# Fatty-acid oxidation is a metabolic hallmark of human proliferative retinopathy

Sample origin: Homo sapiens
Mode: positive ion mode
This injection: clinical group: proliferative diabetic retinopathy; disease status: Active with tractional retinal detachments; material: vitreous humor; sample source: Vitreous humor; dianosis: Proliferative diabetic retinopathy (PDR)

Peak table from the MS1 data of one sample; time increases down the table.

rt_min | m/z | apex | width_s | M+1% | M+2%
6.56 | 113.477 | 6.1e5 | 6 | - | -
6.56 | 481.262 | 5.7e5 | 2 | - | -
6.56 | 194.007 | 3.4e5 | 5 | - | -
6.56 | 112.051 | 2.2e5 | 5 | - | -
6.57 | 307.065 | 3.2e5 | 3 | - | -
6.57 | 146.154 | 2.9e5 | 6 | - | -
6.57 | 228.122 | 1.7e6 | 5 | - | -
6.57 | 137.045 | 1.5e6 | 4 | - | -
6.57 | 250.104 | 7.9e5 | 4 | - | -
6.57 | 177.075 | 5.3e5 | 5 | - | -
6.57 | 99.042 | 1.9e5 | 4 | - | -
6.57 | 271.089 | 1.7e5 | 4 | - | -
6.58 | 159.969 | 3.7e5 | 3 | - | -
6.59 | 317.021 | 1.6e6 | 3 | - | -
6.59 | 432.076 | 9.1e5 | 3 | - | -
6.59 | 110.020 | 5.8e5 | 4 | - | -
6.59 | 172.956 | 5.7e5 | 4 | - | -
6.59 | 138.995 | 5.4e5 | 4 | - | -
6.59 | 213.991 | 5.3e5 | 3 | - | -
6.59 | 223.988 | 3.9e5 | 7 | - | -
6.59 | 186.981 | 3.0e5 | 3 | - | -
6.59 | 113.058 | 1.9e5 | 6 | - | -
6.59 | 766.574 | 1.7e5 | 3 | - | -
6.60 | 114.660 | 4.7e5 | 5 | - | -
6.61 | 249.061 | 5.3e5 | 3 | - | -
6.62 | 184.985 | 5.7e5 | 6 | - | -
6.62 | 158.961 | 2.5e5 | 5 | - | -
6.62 | 181.988 | 2.4e5 | 5 | - | -
6.62 | 303.884 | 2.1e5 | 5 | - | -
6.62 | 97.969 | 1.9e5 | 2 | - | -
6.62 | 159.092 | 1.8e5 | 2 | - | -
6.63 | 143.959 | 2.0e5 | 4 | - | -
6.63 | 357.347 | 2.0e5 | 4 | - | -
6.63 | 794.604 | 1.8e5 | 3 | - | -
6.63 | 116.107 | 1.6e5 | 13 | - | -
6.63 | 453.343 | 1.4e5 | 4 | - | -
6.64 | 381.149 | 4.0e5 | 4 | 25 | -
6.64 | 128.082 | 3.8e5 | 3 | - | -
6.64 | 217.014 | 2.1e5 | 4 | - | -
6.64 | 210.058 | 1.9e5 | 12 | - | -
6.64 | 239.149 | 1.8e5 | 42 | - | -
6.64 | 102.066 | 1.5e5 | 7 | - | -
6.64 | 768.590 | 2.4e5 | 3 | 45 | -
6.64 | 228.069 | 2.3e5 | 44 | - | -
6.64 | 159.030 | 1.8e5 | 42 | - | -
6.64 | 125.090 | 1.7e5 | 14 | - | -
6.64 | 79.021 | 1.5e5 | 41 | - | -
6.65 | 144.982 | 1.2e6 | 4 | 6 | -
6.65 | 267.112 | 2.3e5 | 5 | - | -
6.66 | 101.071 | 2.2e6 | 4 | 4 | -
6.66 | 87.055 | 4.8e5 | 17 | - | -
6.66 | 104.070 | 4.8e5 | 2 | - | -
6.67 | 182.985 | 1.8e6 | 4 | 2 | -
6.67 | 786.601 | 9.7e5 | 5 | 45 | -
6.67 | 784.585 | 8.2e5 | 4 | 45 | -
6.67 | 139.988 | 2.1e5 | 6 | - | -
6.67 | 140.996 | 1.5e5 | 5 | - | -
6.68 | 158.027 | 2.0e6 | 2 | - | -
6.68 | 104.070 | 6.1e5 | 2 | - | -
6.68 | 146.980 | 5.5e5 | 10 | - | -
6.68 | 147.089 | 2.1e5 | 4 | - | -
6.69 | 788.617 | 6.3e5 | 5 | 52 | 14
6.70 | 406.132 | 5.1e5 | 4 | 15 | -
6.70 | 421.340 | 2.2e5 | 3 | 29 | -
6.71 | 758.569 | 2.0e6 | 4 | 44 | -
6.71 | 209.092 | 7.1e5 | 5 | 10 | -
6.71 | 192.065 | 3.2e5 | 5 | 11 | -
6.71 | 84.508 | 2.5e5 | 4 | - | -
6.71 | 780.551 | 1.9e5 | 4 | 52 | -
6.71 | 80.948 | 1.6e5 | 12 | - | -
6.71 | 160.087 | 4.1e5 | 4 | 9 | -
6.72 | 182.985 | 1.2e6 | 5 | - | -
6.73 | 144.982 | 1.0e6 | 18 | - | -
6.74 | 329.316 | 6.9e5 | 4 | 20 | -
6.74 | 179.054 | 3.6e5 | 4 | - | -
6.74 | 130.050 | 3.2e5 | 7 | - | -
6.75 | 117.066 | 1.5e6 | 4 | 3 | -
6.75 | 141.000 | 6.8e5 | 13 | - | -
6.75 | 120.065 | 6.1e5 | 20 | 4 | -
6.75 | 144.138 | 3.5e5 | 4 | - | -
6.75 | 732.553 | 3.0e5 | 5 | 46 | -
6.75 | 364.121 | 1.6e5 | 4 | - | -
6.76 | 174.014 | 6.8e5 | 6 | 5 | -
6.77 | 734.569 | 6.6e5 | 4 | 47 | 13
6.78 | 120.081 | 1.7e6 | 2 | - | -
6.78 | 102.128 | 5.3e5 | 9 | - | -
6.78 | 174.136 | 4.4e5 | 2 | - | -
6.78 | 175.071 | 7.6e5 | 4 | 6 | -
6.78 | 128.131 | 5.2e5 | 2 | - | -
6.78 | 270.978 | 1.5e5 | 5 | - | -
6.79 | 305.157 | 1.5e5 | 4 | - | -
6.80 | 246.108 | 1.4e6 | 4 | 7 | -
6.80 | 364.121 | 4.2e5 | 4 | - | -
6.80 | 756.551 | 1.4e5 | 5 | 38 | -
6.81 | 218.100 | 1.2e6 | 2 | - | -
6.81 | 393.309 | 5.1e5 | 5 | 20 | -
6.82 | 127.125 | 1.6e6 | 2 | 9 | -
6.82 | 149.060 | 7.3e5 | 3 | 12 | -
6.82 | 131.049 | 4.7e5 | 4 | 10 | -
6.82 | 371.327 | 3.4e5 | 5 | 25 | -
6.82 | 455.151 | 2.6e5 | 3 | - | -
6.82 | 190.086 | 1.8e5 | 4 | - | -
6.82 | 346.025 | 1.7e5 | 6 | - | -
6.82 | 107.070 | 1.6e5 | 42 | - | -
6.82 | 284.064 | 1.5e5 | 3 | - | -
6.83 | 121.084 | 1.8e6 | 4 | 3 | -
6.83 | 365.105 | 7.3e5 | 4 | 11 | -
6.83 | 217.107 | 6.8e5 | 13 | 10 | 29
6.83 | 88.076 | 6.1e5 | 3 | - | -
6.83 | 405.161 | 3.7e5 | 4 | 16 | -
6.83 | 397.111 | 3.3e5 | 3 | 15 | -
6.83 | 103.054 | 2.1e5 | 4 | - | -
6.83 | 473.149 | 1.7e5 | 3 | - | -
6.83 | 120.083 | 1.5e5 | 3 | - | -
6.83 | 120.079 | 1.5e5 | 3 | - | -
6.83 | 592.222 | 1.5e5 | 3 | - | -
6.83 | 188.068 | 1.4e5 | 3 | - | -
6.84 | 218.100 | 2.3e6 | 2 | 9 | -
6.84 | 173.130 | 1.9e6 | 4 | 8 | 3
6.84 | 157.110 | 2.4e5 | 4 | - | -
6.84 | 217.094 | 2.2e5 | 5 | - | -
6.84 | 349.152 | 2.0e5 | 17 | - | -
6.84 | 109.092 | 1.7e5 | 4 | - | -
6.84 | 137.087 | 1.4e5 | 3 | - | -
6.84 | 135.044 | 2.7e5 | 4 | - | -
6.85 | 102.128 | 5.7e5 | 2 | - | -
6.86 | 226.045 | 6.4e5 | 2 | - | -
6.86 | 379.186 | 2.5e5 | 5 | 19 | -
6.86 | 210.058 | 1.6e5 | 30 | - | -
6.87 | 406.132 | 2.1e6 | 5 | 12 | 2
6.87 | 74.071 | 1.0e6 | 2 | - | -
6.87 | 401.168 | 1.7e5 | 5 | 29 | -
6.89 | 124.087 | 1.5e6 | 6 | - | -
6.90 | 136.048 | 2.1e6 | 5 | - | -
6.90 | 165.055 | 1.9e6 | 4 | 7 | -
6.90 | 136.076 | 1.4e6 | 4 | 8 | -
6.90 | 429.101 | 1.8e5 | 3 | 22 | -
6.90 | 147.044 | 1.7e5 | 4 | - | -
6.91 | 301.285 | 2.1e6 | 4 | 17 | 1
6.91 | 217.107 | 5.7e5 | 4 | - | -
6.91 | 123.044 | 3.1e5 | 4 | - | -
6.91 | 370.295 | 2.3e5 | 4 | 22 | -
6.91 | 122.096 | 3.3e5 | 5 | 8 | -
6.91 | 362.020 | 2.5e5 | 5 | 14 | -
6.94 | 101.071 | 2.0e6 | 15 | - | -
6.94 | 171.149 | 1.8e6 | 41 | - | -
6.94 | 226.951 | 8.0e5 | 4 | - | -
6.95 | 149.023 | 5.4e5 | 6 | - | -
6.95 | 89.060 | 1.8e5 | 42 | - | -
6.95 | 170.027 | 1.4e5 | 32 | - | -
6.96 | 102.128 | 7.3e5 | 15 | - | -
6.96 | 174.149 | 4.3e5 | 9 | 9 | -
6.97 | 270.155 | 2.1e6 | 5 | 10 | 1
6.97 | 298.186 | 2.1e6 | 5 | 11 | 1
6.97 | 297.092 | 9.0e5 | 6 | 10 | -
6.97 | 207.123 | 5.3e5 | 5 | 7 | -
6.97 | 235.118 | 4.3e5 | 5 | 12 | -
6.97 | 270.978 | 3.3e5 | 9 | - | -
6.98 | 135.003 | 8.8e5 | 13 | - | -
6.98 | 133.086 | 2.2e5 | 5 | - | -
6.98 | 124.087 | 1.4e6 | 8 | - | -
6.98 | 343.295 | 5.2e5 | 5 | 18 | -
6.98 | 144.065 | 3.1e5 | 5 | - | -
6.98 | 216.923 | 1.5e5 | 8 | - | -
6.99 | 365.277 | 1.2e6 | 5 | 18 | 2
6.99 | 195.123 | 2.1e5 | 42 | - | -
7.00 | 226.951 | 1.1e6 | 6 | 3 | -
7.00 | 250.178 | 3.6e5 | 13 | 14 | -
7.01 | 158.154 | 1.4e6 | 4 | 8 | -
7.01 | 564.359 | 1.3e6 | 4 | 24 | 4
7.01 | 158.964 | 4.6e5 | 8 | - | -
7.01 | 90.977 | 4.2e5 | 10 | - | -
7.02 | 101.071 | 1.8e6 | 7 | - | -
7.02 | 132.102 | 1.0e6 | 2 | - | -
7.02 | 160.087 | 6.4e5 | 2 | - | -
7.02 | 88.087 | 1.8e5 | 4 | - | -
7.03 | 176.066 | 7.4e5 | 2 | - | -
7.03 | 87.055 | 5.0e5 | 10 | - | -
7.04 | 86.096 | 2.3e6 | 2 | - | -
7.04 | 158.027 | 2.0e6 | 19 | - | -
7.04 | 211.119 | 2.9e5 | 4 | 10 | -
7.04 | 160.108 | 1.7e5 | 4 | - | -
7.05 | 160.087 | 1.1e6 | 3 | 9 | -
7.05 | 202.053 | 4.1e5 | 4 | 8 | -
7.05 | 224.035 | 2.7e5 | 3 | - | -
7.05 | 139.063 | 2.3e5 | 4 | - | -
7.05 | 90.091 | 8.5e5 | 4 | 4 | -
7.05 | 344.279 | 1.8e5 | 4 | 24 | -
7.06 | 377.109 | 5.4e5 | 4 | 17 | -
7.06 | 399.091 | 1.9e5 | 4 | 16 | -
7.07 | 203.052 | 4.2e5 | 3 | - | -
7.07 | 364.121 | 4.1e5 | 2 | - | -
7.07 | 202.068 | 3.1e5 | 2 | - | -
7.07 | 228.196 | 2.2e5 | 42 | - | -
7.08 | 116.082 | 1.7e5 | 7 | - | -
7.09 | 329.142 | 9.6e5 | 4 | 12 | -
7.09 | 397.130 | 7.0e5 | 4 | 14 | -
7.09 | 482.219 | 2.7e5 | 3 | 21 | -
7.09 | 126.066 | 2.4e5 | 4 | - | -
7.09 | 244.053 | 1.8e5 | 6 | - | -
7.09 | 192.040 | 1.6e5 | 4 | - | -
7.09 | 339.098 | 1.5e5 | 4 | - | -
7.09 | 492.174 | 1.5e5 | 4 | - | -
7.10 | 312.041 | 7.2e5 | 6 | 10 | -
7.10 | 342.264 | 2.3e5 | 5 | 20 | -
7.10 | 254.009 | 1.8e5 | 5 | - | -
7.11 | 501.203 | 1.6e5 | 4 | 39 | -
7.11 | 523.185 | 1.6e5 | 4 | 30 | -
7.12 | 104.082 | 1.7e5 | 4 | - | -
7.12 | 172.152 | 1.6e5 | 44 | - | -
7.12 | 128.143 | 3.3e5 | 4 | - | -
7.12 | 273.254 | 3.1e5 | 4 | 14 | -
7.12 | 217.118 | 1.7e5 | 5 | - | -
7.13 | 150.128 | 1.2e6 | 4 | 10 | -
7.14 | 114.091 | 7.5e5 | 14 | - | -
7.14 | 531.182 | 2.4e5 | 4 | 29 | -
7.14 | 204.087 | 1.4e5 | 4 | - | -
7.14 | 553.164 | 1.4e5 | 4 | 25 | -
7.15 | 133.032 | 1.4e6 | 4 | 5 | 4
7.15 | 194.022 | 1.2e6 | 5 | 5 | 4
7.15 | 104.053 | 5.7e5 | 5 | - | -
7.15 | 86.060 | 2.1e5 | 5 | - | -
7.16 | 102.128 | 7.5e5 | 8 | - | -
7.16 | 230.125 | 2.9e5 | 4 | - | -
7.16 | 329.997 | 2.0e5 | 5 | - | -
7.17 | 167.093 | 1.3e6 | 4 | 7 | -
7.17 | 128.082 | 1.0e6 | 2 | - | -
7.17 | 521.213 | 4.6e5 | 6 | 28 | -
7.17 | 367.150 | 1.7e5 | 4 | 16 | -
7.17 | 214.141 | 1.5e5 | 4 | - | -
7.17 | 268.090 | 1.5e5 | 4 | - | -
7.18 | 214.092 | 2.3e5 | 3 | - | -
7.19 | 271.075 | 3.9e5 | 9 | - | -
7.19 | 293.057 | 2.1e5 | 9 | - | -
7.20 | 328.248 | 2.4e5 | 4 | 21 | -
7.20 | 244.053 | 1.6e5 | 5 | - | -
7.20 | 757.622 | 1.4e5 | 5 | 46 | -
7.21 | 329.142 | 3.9e5 | 3 | 14 | -
7.21 | 397.130 | 3.4e5 | 4 | 15 | -
7.21 | 779.603 | 1.5e5 | 5 | 43 | -
7.22 | 312.041 | 7.4e5 | 8 | 11 | -
7.23 | 608.385 | 4.1e5 | 5 | 27 | -
7.24 | 217.107 | 6.2e5 | 14 | - | -
7.24 | 75.100 | 6.2e5 | 12 | - | -
7.24 | 144.102 | 4.0e5 | 5 | - | -
7.24 | 753.588 | 2.6e5 | 6 | 47 | -
7.26 | 731.606 | 2.9e5 | 5 | 55 | -
7.26 | 175.071 | 2.3e6 | 4 | 6 | -
7.26 | 402.182 | 2.7e5 | 9 | 29 | -
7.26 | 729.591 | 1.7e5 | 5 | 53 | -
7.27 | 90.977 | 9.7e5 | 4 | - | -
7.27 | 102.128 | 7.3e5 | 5 | - | -
7.27 | 134.117 | 4.9e5 | 4 | - | -
7.27 | 751.572 | 1.5e5 | 6 | 52 | -
7.28 | 165.113 | 1.4e6 | 7 | 8 | -
7.28 | 314.232 | 1.4e6 | 4 | 17 | 1
7.28 | 197.053 | 6.2e5 | 3 | 5 | -
7.28 | 270.978 | 4.2e5 | 3 | - | -
7.29 | 86.096 | 1.3e6 | 3 | - | -
7.29 | 136.048 | 9.8e5 | 5 | - | -
7.29 | 104.107 | 5.2e5 | 4 | 5 | -
7.29 | 342.212 | 5.1e5 | 3 | 17 | -
7.29 | 226.068 | 1.8e5 | 2 | - | -
7.30 | 703.575 | 3.8e5 | 4 | 43 | -
7.30 | 505.218 | 3.6e5 | 3 | 27 | -
7.30 | 126.066 | 1.7e5 | 3 | - | -
7.31 | 409.105 | 1.7e5 | 3 | - | -
7.31 | 173.078 | 1.4e5 | 4 | - | -
7.32 | 725.556 | 6.2e5 | 4 | 47 | -
7.32 | 793.544 | 4.3e5 | 4 | 49 | 9
7.32 | 549.182 | 1.6e5 | 3 | - | -
7.32 | 527.200 | 1.5e5 | 4 | 33 | -
7.32 | 226.944 | 1.3e6 | 6 | - | -
7.33 | 214.141 | 2.8e5 | 4 | - | -
7.34 | 90.730 | 1.5e5 | 5 | - | -
7.34 | 301.141 | 1.4e5 | 6 | - | -
7.35 | 185.115 | 7.4e5 | 6 | - | -
7.35 | 771.352 | 4.7e5 | 4 | - | -
7.35 | 70.540 | 4.2e5 | 4 | - | -
7.35 | 78.094 | 3.0e5 | 3 | - | -
7.35 | 668.869 | 2.6e5 | 4 | - | -
7.35 | 85.648 | 2.5e5 | 5 | - | -
7.35 | 159.192 | 2.5e5 | 6 | - | -
7.35 | 129.052 | 2.3e5 | 11 | - | -
7.35 | 93.203 | 2.0e5 | 5 | - | -
7.35 | 158.737 | 1.7e5 | 5 | - | -
7.35 | 107.727 | 1.7e5 | 5 | - | -
7.36 | 236.071 | 1.1e6 | 5 | 17 | -
7.36 | 736.857 | 7.9e5 | 5 | 47 | -
7.36 | 227.340 | 5.9e5 | 6 | - | -
7.36 | 226.565 | 3.7e5 | 5 | - | -
7.36 | 226.561 | 1.8e5 | 5 | - | -
7.37 | 157.084 | 5.4e5 | 7 | - | -
7.37 | 193.131 | 2.5e5 | 4 | - | -
7.37 | 239.089 | 2.5e5 | 7 | - | -
7.37 | 413.266 | 1.6e5 | 6 | - | -
7.38 | 132.003 | 1.0e6 | 6 | - | -
7.38 | 498.893 | 3.6e5 | 5 | - | -
7.38 | 199.990 | 3.2e5 | 5 | - | -
7.38 | 703.365 | 2.2e5 | 4 | - | -
7.39 | 226.942 | 5.5e5 | 6 | - | -
7.39 | 245.222 | 3.8e5 | 3 | - | -
7.39 | 92.981 | 3.0e5 | 6 | - | -
7.39 | 568.185 | 1.6e5 | 5 | - | -
7.39 | 319.136 | 6.3e5 | 3 | - | -
7.39 | 297.154 | 2.1e5 | 2 | - | -
7.39 | 147.047 | 1.9e5 | 3 | - | -
7.40 | 305.157 | 1.9e5 | 10 | - | -
7.40 | 166.975 | 1.5e5 | 3 | - | -
7.41 | 310.201 | 2.1e6 | 4 | 17 | -
7.41 | 341.180 | 2.0e6 | 3 | 16 | -
7.41 | 332.183 | 3.2e5 | 3 | - | -
7.41 | 188.071 | 1.5e5 | 4 | - | -
7.42 | 269.126 | 1.5e6 | 4 | 13 | -
7.42 | 247.144 | 6.2e5 | 4 | 15 | -
7.42 | 245.063 | 3.7e5 | 3 | - | -
7.42 | 497.158 | 1.8e5 | 3 | - | -
7.43 | 385.207 | 2.0e6 | 3 | 19 | -
7.43 | 158.027 | 1.8e6 | 8 | - | -
7.43 | 289.089 | 1.8e6 | 3 | 9 | -
7.43 | 102.128 | 8.2e5 | 4 | - | -
7.43 | 430.264 | 2.8e5 | 3 | 19 | -
7.43 | 333.053 | 2.8e5 | 3 | - | -
7.43 | 378.186 | 2.1e5 | 3 | - | -
7.43 | 312.217 | 1.7e5 | 3 | - | -
7.43 | 401.041 | 1.7e5 | 2 | - | -
7.44 | 284.134 | 1.4e6 | 3 | 9 | -
7.44 | 267.107 | 7.7e5 | 3 | 11 | -
7.44 | 311.071 | 5.1e5 | 3 | 15 | -
7.44 | 274.092 | 3.1e5 | 4 | - | -
7.44 | 221.102 | 2.3e5 | 3 | - | -
7.44 | 656.200 | 1.7e5 | 4 | 25 | -
7.45 | 114.066 | 2.1e6 | 4 | 5 | -
7.45 | 136.048 | 4.6e5 | 7 | - | -
7.46 | 162.050 | 1.5e6 | 2 | - | -
7.46 | 88.076 | 1.4e6 | 3 | 5 | -
7.46 | 445.067 | 1.4e6 | 4 | 19 | -
7.46 | 118.086 | 1.3e6 | 2 | - | -
7.46 | 429.233 | 1.0e6 | 3 | 17 | -
7.46 | 474.291 | 3.9e5 | 3 | 20 | -
7.46 | 261.144 | 2.6e5 | 4 | - | -
7.46 | 355.097 | 1.9e6 | 4 | 10 | -
7.46 | 377.079 | 1.4e6 | 4 | 13 | -
7.46 | 265.128 | 4.2e5 | 3 | 13 | -
7.46 | 513.054 | 3.5e5 | 4 | 21 | -
7.46 | 581.041 | 1.8e5 | 3 | - | -
7.46 | 103.039 | 1.7e5 | 2 | - | -
7.47 | 158.027 | 2.1e6 | 3 | - | -
7.47 | 557.080 | 1.1e6 | 3 | 15 | -
7.47 | 356.191 | 5.4e5 | 4 | 14 | -
7.47 | 625.068 | 3.5e5 | 3 | - | -
7.48 | 473.259 | 4.4e5 | 3 | 21 | -
7.48 | 696.141 | 1.6e5 | 3 | - | -
7.48 | 601.107 | 1.6e5 | 4 | - | -
7.49 | 170.100 | 2.1e6 | 2 | 3 | -
7.49 | 400.218 | 1.3e6 | 4 | 25 | -
7.49 | 560.166 | 6.6e5 | 3 | 18 | -
7.49 | 501.987 | 5.8e5 | 6 | - | -
7.49 | 434.000 | 4.4e5 | 6 | 10 | -
7.49 | 628.154 | 3.7e5 | 3 | - | -
7.49 | 516.140 | 3.3e5 | 3 | - | -
7.49 | 584.128 | 3.2e5 | 2 | - | -
7.49 | 518.317 | 2.5e5 | 3 | 32 | -
7.49 | 103.039 | 1.7e5 | 3 | - | -
7.49 | 637.962 | 1.4e5 | 6 | - | -
7.50 | 517.223 | 1.6e6 | 3 | 22 | 4
7.50 | 230.037 | 4.5e5 | 6 | - | -
7.50 | 573.061 | 4.0e5 | 5 | - | -
7.50 | 309.154 | 3.2e5 | 3 | - | -
7.50 | 569.975 | 2.7e5 | 6 | - | -
7.50 | 366.012 | 1.9e5 | 6 | - | -
7.50 | 641.048 | 1.6e5 | 4 | 19 | -
7.50 | 393.115 | 1.5e5 | 4 | - | -
7.51 | 533.119 | 1.4e6 | 4 | 18 | 4
7.51 | 301.111 | 1.2e6 | 4 | 14 | -
7.51 | 440.172 | 1.2e6 | 4 | 12 | -
7.51 | 576.147 | 4.0e5 | 4 | - | -
7.51 | 644.134 | 3.6e5 | 4 | - | -
7.51 | 505.073 | 3.4e5 | 5 | 17 | -
7.51 | 508.159 | 3.1e5 | 4 | - | -
7.51 | 437.086 | 2.9e5 | 5 | - | -
7.51 | 604.193 | 2.9e5 | 4 | 40 | -
7.51 | 715.207 | 2.7e5 | 3 | - | -
7.51 | 647.220 | 2.5e5 | 3 | - | -
7.51 | 584.197 | 2.2e5 | 4 | - | -
7.51 | 516.209 | 2.0e5 | 4 | - | -
7.51 | 723.258 | 1.9e5 | 4 | - | -
7.51 | 104.051 | 1.4e5 | 4 | - | -
7.52 | 377.148 | 1.5e6 | 5 | 10 | -
7.52 | 444.244 | 1.5e6 | 3 | 25 | -
7.52 | 174.124 | 1.3e6 | 4 | 7 | -
7.52 | 309.161 | 6.1e5 | 4 | 12 | -
7.52 | 448.222 | 5.5e5 | 4 | 17 | -
7.52 | 141.959 | 2.6e5 | 14 | - | -
7.52 | 353.181 | 2.0e5 | 3 | - | -
7.52 | 171.103 | 1.7e5 | 3 | - | -
7.52 | 513.123 | 1.6e5 | 5 | - | -
7.52 | 655.270 | 1.5e5 | 3 | 40 | -
7.52 | 565.177 | 1.5e5 | 7 | 38 | -
7.52 | 794.331 | 1.5e5 | 3 | - | -
